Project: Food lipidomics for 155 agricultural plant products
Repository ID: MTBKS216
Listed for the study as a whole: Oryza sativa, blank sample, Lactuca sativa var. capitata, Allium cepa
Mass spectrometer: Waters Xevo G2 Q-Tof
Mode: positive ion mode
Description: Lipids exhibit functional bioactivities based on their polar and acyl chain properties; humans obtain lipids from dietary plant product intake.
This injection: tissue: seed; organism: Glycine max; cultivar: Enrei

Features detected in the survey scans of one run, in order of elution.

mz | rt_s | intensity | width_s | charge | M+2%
1018.9702 | 753 | 1.7e3 | 8 | 1 | -
171.1478 | 753 | 1.5e3 | 6 | - | -
873.7527 | 753 | 9.7e2 | 1 | - | -
901.8090 | 753 | 8.2e2 | 4 | - | -
897.7744 | 753 | 7.6e2 | 6 | - | -
205.0890 | 753 | 8.2e2 | 3 | - | -
449.3401 | 753 | 7.8e2 | 6 | - | -
428.3814 | 753 | 1.0e3 | 3 | - | -
874.7907 | 753 | 9.4e2 | 3 | 1 | -
1018.9478 | 754 | 1.6e3 | 5 | - | -
399.3421 | 754 | 1.6e3 | 2 | - | -
103.1115 | 754 | 1.1e3 | 22 | - | -
877.7986 | 754 | 6.2e2 | 2 | - | -
420.3174 | 754 | 1.6e3 | 9 | - | -
444.4024 | 754 | 9.6e2 | 10 | - | -
190.9574 | 754 | 1.9e3 | 42 | - | -
171.0999 | 754 | 7.1e2 | 2 | - | -
239.1235 | 754 | 5.8e2 | 3 | - | -
427.3761 | 754 | 2.0e3 | 2 | - | -
309.2250 | 754 | 8.1e2 | 2 | - | -
902.8167 | 755 | 1.5e3 | 4 | 1 | 21
872.7665 | 755 | 1.2e3 | 4 | - | -
896.7681 | 755 | 2.1e3 | 2 | - | -
874.7806 | 755 | 1.5e3 | 6 | 1 | -
901.7962 | 755 | 9.7e2 | 3 | - | -
894.7517 | 755 | 7.5e2 | 4 | - | -
244.1536 | 755 | 6.5e2 | 2 | - | -
103.1120 | 755 | 9.7e2 | 6 | - | -
183.0997 | 755 | 8.4e2 | 3 | - | -
130.1576 | 755 | 7.5e2 | 1 | - | -
413.2645 | 755 | 6.5e2 | 4 | - | -
485.4164 | 755 | 6.3e2 | 4 | - | -
876.8135 | 756 | 7.2e2 | 5 | - | -
252.1837 | 756 | 6.9e2 | 2 | - | -
201.1121 | 756 | 5.6e2 | 2 | - | -
129.1016 | 756 | 1.8e3 | 5 | - | -
139.0447 | 756 | 6.2e2 | 2 | - | -
225.1146 | 756 | 6.1e2 | 4 | - | -
260.1511 | 756 | 6.0e2 | 3 | - | -
875.8067 | 756 | 6.0e2 | 3 | - | -
